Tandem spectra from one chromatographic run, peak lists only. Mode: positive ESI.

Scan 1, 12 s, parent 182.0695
95.049: 3.3
96.052: 2.2
105.034: 43.9
106.037: 100.0
107.039: 6.4
107.049: 2.3
124.051: 2.3
135.055: 4.4
137.060: 4.2

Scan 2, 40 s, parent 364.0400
84.960: 2.0
85.029: 2.6
100.076: 2.2
114.067: 4.4
161.063: 2.0
171.066: 2.2
180.102: 4.1
188.011: 10.6
188.059: 2.0
188.073: 4.8
201.044: 2.5
214.039: 2.2
226.039: 3.6
232.048: 3.0
236.023: 16.7
254.034: 100.0
255.038: 5.3
271.036: 2.5
272.044: 29.0
289.047: 2.1
299.029: 3.6
317.041: 2.4
317.996: 18.7
336.006: 40.9
337.010: 2.0
341.012: 3.2
354.017: 5.2
359.023: 4.2
364.043: 11.5

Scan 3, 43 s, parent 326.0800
132.045: 100.0
133.048: 3.9
141.018: 2.2
150.055: 11.2
194.068: 14.3
303.980: 2.6

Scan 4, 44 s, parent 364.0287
188.011: 2.0
218.012: 2.5
226.039: 3.8
236.023: 17.6
238.039: 2.6
254.034: 100.0
255.037: 4.0
272.044: 26.7
317.996: 16.8
336.006: 36.6
341.012: 4.0
354.018: 3.6
359.023: 3.5

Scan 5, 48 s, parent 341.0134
56.965: 3.1
70.066: 4.1
84.960: 5.2
100.076: 5.6
120.081: 3.6
132.044: 2.7
136.076: 4.0
162.055: 3.5
164.071: 100.0
165.075: 17.7
166.087: 3.5
169.134: 4.2
171.033: 3.6
188.059: 4.3
189.043: 4.9
214.039: 5.2
215.023: 4.6
218.011: 2.7
226.039: 4.5
227.023: 3.7
232.050: 5.9
234.065: 2.5
236.023: 16.6
237.030: 2.6
238.038: 6.8
254.034: 99.1
255.037: 4.7
261.123: 4.1
271.035: 3.9
272.044: 27.3
289.045: 3.8
299.030: 7.0
317.042: 2.8
317.996: 16.7
336.006: 34.8
341.012: 3.4

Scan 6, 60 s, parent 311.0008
56.965: 6.7
84.045: 2.4
85.029: 2.7
130.050: 8.8
132.045: 6.2
134.060: 46.0
135.064: 6.6
137.060: 3.6
141.018: 2.9
146.060: 2.2
158.060: 3.0
160.007: 2.7
162.022: 5.4
176.071: 2.1
178.018: 20.0
180.012: 13.7
180.034: 20.0
180.088: 4.0
188.001: 2.3
196.028: 20.5
198.044: 19.5
206.012: 22.5
208.028: 8.4
224.023: 96.3
225.027: 3.6
226.040: 2.3
230.117: 3.1
242.034: 19.7
269.974: 8.2
287.985: 100.0
288.988: 4.7
305.995: 35.1
311.000: 4.4

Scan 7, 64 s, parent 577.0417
132.045: 7.9
134.060: 8.8
144.981: 8.3
162.992: 6.4
170.998: 6.0
173.012: 6.9
181.072: 8.2
188.071: 8.1
189.043: 5.8
206.013: 25.8
215.997: 21.6
224.023: 100.0
234.008: 37.1
236.024: 6.7
242.034: 18.3
247.129: 8.8
248.024: 18.5
249.103: 8.0
252.018: 18.8
260.023: 13.0
266.033: 18.3
276.018: 64.9
278.034: 10.0
284.022: 11.2
294.029: 46.2
302.032: 16.1
303.979: 21.3
304.013: 31.6
306.029: 9.4
321.062: 5.9
322.023: 52.4
346.025: 12.2
364.033: 18.7
382.045: 74.8
400.056: 20.4
497.088: 13.4

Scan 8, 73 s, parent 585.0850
105.034: 3.7
192.033: 15.6
210.044: 52.0
218.012: 4.1
228.055: 9.4
236.023: 60.7
237.027: 2.4
254.034: 100.0
255.037: 3.8
272.044: 5.3
326.069: 3.7
327.102: 12.6
344.081: 2.8
345.114: 2.3
353.082: 3.1
397.071: 35.5
398.073: 3.4
406.028: 2.2
415.082: 12.9
424.038: 5.4

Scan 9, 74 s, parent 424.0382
81.034: 2.4
84.045: 2.0
105.034: 6.7
192.033: 13.6
210.044: 40.3
218.012: 4.1
228.055: 8.1
236.023: 57.6
237.026: 2.5
254.034: 100.0
255.037: 4.2
262.990: 2.7
272.045: 6.2
326.070: 3.6
344.081: 3.3
424.038: 2.8

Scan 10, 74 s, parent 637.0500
105.034: 4.9
152.071: 3.1
192.033: 8.3
210.044: 23.8
218.012: 5.9
226.039: 10.7
228.054: 4.2
236.023: 61.6
237.026: 2.3
244.049: 2.9
254.034: 92.9
255.038: 4.3
262.990: 7.6
272.045: 4.6
281.001: 2.1
287.985: 2.6
305.997: 3.6
325.086: 3.0
343.097: 10.3
344.081: 2.3
353.038: 2.3
369.076: 100.0
370.079: 5.9
387.087: 14.8
406.029: 2.8
424.038: 8.0
442.048: 2.1
449.032: 17.4

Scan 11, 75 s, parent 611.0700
105.034: 18.4
180.066: 10.5
192.033: 4.8
210.044: 16.0
215.059: 2.4
218.012: 4.5
228.055: 3.0
236.023: 62.5
237.027: 2.2
254.034: 100.0
255.037: 3.7
262.990: 2.1
272.044: 5.9
326.070: 8.3
344.081: 6.9
406.027: 12.2
424.038: 28.2
442.049: 8.7

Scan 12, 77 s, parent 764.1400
105.034: 2.2
192.033: 12.7
210.044: 37.1
218.012: 4.0
228.055: 8.4
236.023: 60.8
237.027: 2.7
254.034: 100.0
255.038: 4.1
272.044: 5.2
326.070: 4.6
327.102: 14.3
344.082: 3.2
345.114: 2.2
353.082: 4.2
397.071: 57.5
398.074: 3.9
406.027: 4.3
415.082: 22.8
424.038: 13.2
442.049: 3.7

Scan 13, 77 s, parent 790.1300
105.034: 9.7
180.066: 8.6
192.033: 4.1
210.044: 13.3
218.011: 3.8
228.054: 2.1
236.023: 58.2
237.028: 2.4
254.034: 100.0
255.037: 4.7
262.990: 2.3
272.044: 5.5
326.070: 8.3
327.103: 2.8
344.081: 8.5
397.071: 17.7
406.027: 16.3
415.082: 7.3
424.038: 44.2
425.040: 3.0
442.049: 13.5

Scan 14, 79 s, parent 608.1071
105.033: 2.5
173.049: 2.2
197.048: 9.8
215.059: 100.0
216.063: 3.5
233.070: 43.9
241.039: 5.5
254.034: 3.5
259.049: 21.9
277.059: 2.2
339.006: 4.5
376.108: 11.9
429.053: 8.0
447.065: 4.5

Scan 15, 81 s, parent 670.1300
97.991: 3.9
116.002: 6.1
134.013: 6.3
188.038: 3.5
203.034: 3.0
206.049: 16.7
218.050: 4.6
224.060: 5.4
248.060: 3.2
259.075: 100.0
260.057: 11.9
260.080: 2.5
277.086: 67.1
278.069: 2.2
303.064: 3.9
321.076: 37.5
339.087: 12.7
373.038: 2.3
482.123: 4.4
491.080: 24.3
492.085: 2.2
509.090: 5.0

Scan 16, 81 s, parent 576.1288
56.965: 5.8
130.050: 4.8
152.071: 3.0
183.033: 6.7
192.033: 25.7
194.082: 2.2
201.044: 11.7
209.012: 2.2
210.044: 84.1
211.048: 3.7
218.011: 4.6
227.023: 39.6
228.055: 16.4
236.023: 59.7
237.026: 2.7
245.034: 16.2
254.034: 100.0
255.037: 3.7
272.044: 5.8
327.102: 26.7
345.115: 5.3
353.082: 7.1
358.059: 2.2
388.071: 20.4
397.072: 73.4
398.075: 5.2
415.082: 31.3
416.085: 2.2

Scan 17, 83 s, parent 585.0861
105.034: 3.1
192.033: 16.9
210.044: 50.7
218.012: 3.9
228.055: 9.2
236.023: 62.2
237.027: 2.6
254.034: 100.0
255.037: 3.7
272.045: 5.0
326.070: 3.8
327.102: 11.9
344.081: 3.2
345.114: 2.2
353.082: 3.0
397.071: 34.2
398.075: 3.0
406.027: 2.2
415.082: 12.5
424.038: 5.7

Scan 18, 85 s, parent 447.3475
105.034: 3.9
130.050: 4.4
192.033: 11.2
210.044: 32.7
211.048: 2.4
215.059: 2.1
218.012: 3.0
228.055: 5.5
236.024: 52.9
237.027: 4.7
254.034: 100.0
255.037: 8.1
262.990: 2.1
272.044: 5.1
326.070: 3.6
344.080: 3.1
424.039: 2.5

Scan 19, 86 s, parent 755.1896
97.991: 2.3
116.002: 4.1
134.013: 3.0
142.018: 4.3
160.029: 6.3
188.038: 2.5
192.033: 5.1
206.049: 9.9
218.049: 2.9
224.060: 2.4
227.071: 2.6
259.076: 100.0
260.059: 5.9
260.080: 4.0
277.086: 63.0
278.094: 2.9
321.076: 10.0
339.087: 2.7
344.129: 12.8
395.129: 2.3
479.197: 4.4
491.080: 5.8
523.187: 3.8
567.177: 15.0
568.181: 2.2

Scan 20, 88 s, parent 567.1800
97.992: 3.3
116.002: 5.9
130.050: 5.1
134.013: 4.5
142.018: 6.1
160.029: 11.3
178.039: 2.3
188.039: 2.1
188.071: 3.2
192.034: 8.1
206.049: 9.5
210.044: 4.3
218.049: 3.7
224.059: 3.7
227.023: 2.4
227.070: 3.8
259.076: 100.0
260.056: 7.0
260.080: 3.7
277.086: 69.6
278.090: 3.2
287.100: 12.9
303.074: 80.4
304.076: 4.1
321.075: 2.7
344.129: 21.3
345.113: 3.1
395.127: 3.6
479.197: 7.2
485.303: 2.6
523.186: 3.1
567.177: 8.4

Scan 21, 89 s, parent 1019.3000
116.002: 2.2
142.018: 2.5
160.029: 3.8
188.038: 2.0
192.034: 3.4
206.049: 7.4
227.071: 2.1
259.076: 100.0
260.059: 4.5
260.080: 4.2
277.086: 70.1
278.094: 3.5
321.076: 11.0
339.087: 3.4
344.129: 15.0
345.110: 2.2
395.128: 3.0
479.197: 5.1
491.080: 9.5
523.187: 5.2
567.177: 37.5
568.181: 5.2

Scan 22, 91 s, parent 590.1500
130.050: 4.3
232.029: 3.5
233.037: 9.6
246.045: 3.2
260.024: 7.7
261.032: 11.9
279.025: 2.9
295.019: 3.3
308.027: 33.6
326.038: 100.0
327.040: 5.0

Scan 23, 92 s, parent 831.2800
116.002: 3.2
142.018: 4.4
160.029: 8.2
188.038: 2.2
192.033: 5.5
206.049: 6.8
218.049: 2.8
224.060: 2.4
227.071: 3.3
259.076: 100.0
260.055: 4.0
260.083: 4.4
277.086: 71.7
278.094: 2.8
321.077: 2.4
344.129: 17.9
345.110: 2.3
395.127: 3.3
479.196: 6.1
523.188: 5.9
567.177: 28.0
568.180: 3.0

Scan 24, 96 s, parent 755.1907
97.991: 3.1
116.002: 4.6
134.013: 2.5
142.018: 4.6
160.028: 5.3
188.038: 2.5
192.033: 5.0
203.034: 2.1
206.049: 9.7
218.049: 2.7
224.060: 2.5
227.071: 2.6
259.075: 100.0
260.059: 6.1
260.080: 3.9
277.086: 64.3
278.094: 3.1
321.076: 10.8
339.087: 2.9
344.129: 13.2
395.128: 2.5
479.197: 4.5
491.080: 5.9
523.187: 3.7
567.177: 15.0
568.180: 2.2

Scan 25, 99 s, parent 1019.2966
116.002: 2.7
142.018: 2.4
160.028: 4.7
192.033: 3.6
206.049: 7.2
224.060: 2.0
227.071: 3.1
259.075: 100.0
260.059: 5.6
260.080: 3.6
277.086: 70.2
278.094: 2.5
321.076: 10.3
339.087: 2.9
344.129: 13.9
345.114: 2.3
395.129: 2.8
479.197: 4.7
491.080: 7.9
523.187: 4.1
567.177: 33.4
568.180: 2.6

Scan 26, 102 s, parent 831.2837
116.002: 2.9
134.013: 2.8
142.018: 4.5
160.028: 7.9
192.033: 6.7
206.049: 7.0
210.044: 2.1
218.049: 2.0
224.060: 2.3
227.070: 3.7
259.075: 100.0
260.059: 4.0
260.079: 3.7
277.086: 67.1
278.094: 2.6
344.129: 16.6
345.109: 2.3
395.129: 3.6
479.197: 6.0
523.187: 5.0
567.177: 23.9
568.180: 2.4

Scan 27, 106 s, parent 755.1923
97.991: 2.6
116.002: 4.1
134.013: 2.8
142.018: 4.3
160.028: 5.5
188.038: 2.4
192.033: 5.1
206.049: 9.7
218.049: 2.8
224.060: 2.2
227.070: 2.3
259.075: 100.0
260.059: 5.9
260.080: 4.5
277.086: 64.1
278.093: 3.2
321.076: 11.0
339.087: 3.1
344.129: 14.9
395.128: 2.6
479.197: 5.6
491.080: 6.8
523.187: 4.7
567.177: 19.0
568.180: 2.6

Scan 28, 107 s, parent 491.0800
97.991: 8.4
116.002: 13.1
130.050: 5.3
134.013: 10.7
144.081: 2.8
159.044: 2.0
188.039: 5.3
203.034: 4.4
206.049: 23.4
218.049: 9.6
224.060: 7.6
236.060: 4.5
248.060: 3.3
259.075: 100.0
260.058: 14.3
260.080: 2.6
262.990: 2.9
265.086: 5.4
277.086: 53.5
278.065: 3.3
297.112: 3.7
303.065: 6.4
315.135: 2.6
321.076: 31.3
339.087: 9.5
373.039: 2.0
491.081: 6.6

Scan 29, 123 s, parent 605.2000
84.045: 3.4
85.029: 4.5
91.054: 4.0
102.055: 2.8
113.023: 2.5
130.050: 22.9
131.034: 2.1
141.018: 9.7
146.060: 3.2
148.061: 4.8
159.029: 2.3
164.071: 100.0
165.074: 3.5
265.119: 2.1
266.101: 3.4
340.103: 22.3

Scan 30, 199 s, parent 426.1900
93.070: 3.8
95.086: 2.3
97.101: 4.9
107.086: 2.2
109.101: 4.4
121.101: 2.6
125.096: 4.4
126.022: 11.6
137.096: 3.7
149.096: 10.0
163.112: 2.2
165.091: 100.0
166.095: 4.0
177.091: 9.2
189.091: 6.2
191.107: 14.9
199.112: 2.7
203.107: 19.4
205.123: 6.6
208.064: 8.3
217.123: 2.4
227.143: 2.5
233.118: 3.1
251.128: 9.3
255.174: 3.5
262.111: 2.1
273.149: 4.1
273.185: 5.7
283.169: 15.6
301.180: 26.3
302.183: 2.0
426.195: 11.8

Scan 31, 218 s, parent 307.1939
83.086: 2.7
95.086: 3.5
109.101: 3.5
122.097: 14.6
123.081: 2.2
123.117: 2.3
126.091: 3.2
149.096: 2.6
150.100: 2.7
151.076: 100.0
151.111: 2.8
152.079: 4.6
163.076: 13.2
164.107: 4.1
177.091: 2.1
182.118: 42.4
183.121: 2.3
191.107: 14.2
247.181: 7.8
271.169: 2.9
289.179: 5.1

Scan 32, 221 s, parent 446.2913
76.040: 40.4
81.070: 46.0
85.029: 15.7
93.070: 34.8
95.086: 22.6
105.070: 17.0
107.086: 30.2
109.101: 12.9
119.086: 17.0
121.101: 19.0
133.101: 18.4
145.101: 17.8
147.117: 21.7
157.101: 16.3
159.117: 15.9
161.133: 15.3
173.133: 18.9
185.132: 12.1
189.164: 18.8
199.148: 24.0
213.164: 32.7
215.180: 12.7
217.159: 15.1
227.144: 12.3
227.180: 12.1
235.132: 18.9
235.169: 37.9
245.154: 16.1
307.241: 56.5
317.226: 16.2
325.253: 64.4
335.237: 50.2
353.248: 100.0
371.258: 32.2
428.281: 14.8
446.295: 61.2

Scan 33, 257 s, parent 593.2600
81.070: 3.9
85.029: 6.5
95.086: 3.4
107.086: 3.0
109.101: 3.1
127.112: 2.5
135.117: 2.5
145.101: 2.5
159.117: 2.6
160.028: 2.5
180.102: 2.8
211.955: 3.0
213.164: 2.4
229.965: 18.3
247.975: 5.8
381.316: 2.8
399.327: 3.3
405.142: 3.4
428.283: 9.3
446.295: 4.0
454.263: 54.5
455.268: 4.3
472.274: 100.0
473.278: 9.6
490.284: 11.4
495.290: 4.1
552.231: 49.5
553.234: 7.1
570.241: 15.1

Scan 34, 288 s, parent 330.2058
57.071: 4.8
60.045: 37.4
67.055: 5.7
69.070: 3.0
79.054: 2.7
81.070: 11.9
83.086: 2.6
85.028: 19.4
95.086: 5.5
98.984: 4.1
107.086: 2.9
108.045: 3.0
109.101: 11.0
119.086: 5.4
121.101: 3.8
123.117: 4.5
124.039: 3.1
127.112: 3.9
133.053: 4.7
146.060: 57.7
147.068: 2.7
147.117: 2.9
148.040: 82.2
149.044: 2.9
160.076: 10.7
166.050: 13.7
174.092: 4.0
191.107: 3.6
217.885: 2.5
284.201: 35.3
286.217: 100.0
287.220: 5.1
294.249: 3.0
294.280: 15.4
312.196: 21.9
330.204: 57.9

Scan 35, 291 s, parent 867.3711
72.081: 2.1
86.097: 3.7
120.081: 2.2
311.258: 19.5
312.261: 5.2
453.168: 100.0
454.171: 12.7
485.304: 2.1

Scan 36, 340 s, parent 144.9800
62.930: 17.4
103.956: 10.1
121.966: 100.0
144.982: 6.9

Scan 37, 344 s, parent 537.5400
264.269: 6.9
281.295: 27.9
282.279: 100.0
283.283: 6.1
299.305: 20.8
537.536: 5.0

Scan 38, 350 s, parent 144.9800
62.930: 18.2
103.956: 10.0
121.966: 100.0
144.982: 6.4

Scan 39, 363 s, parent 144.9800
62.930: 17.2
103.956: 11.5
121.966: 100.0
144.982: 5.7

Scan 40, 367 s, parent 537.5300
281.295: 29.1
282.279: 100.0
283.282: 6.0
299.305: 25.2
537.535: 6.6

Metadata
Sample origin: Homo sapiens
Mass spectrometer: Q Exactive
Sample: clinical group: healthy; material: urine; method: C18 positive ESI, Q Exactive; extract: methanol
Project: Amerindians UrbanizationGradient
Tags: feces, urine, skin, urban
Repository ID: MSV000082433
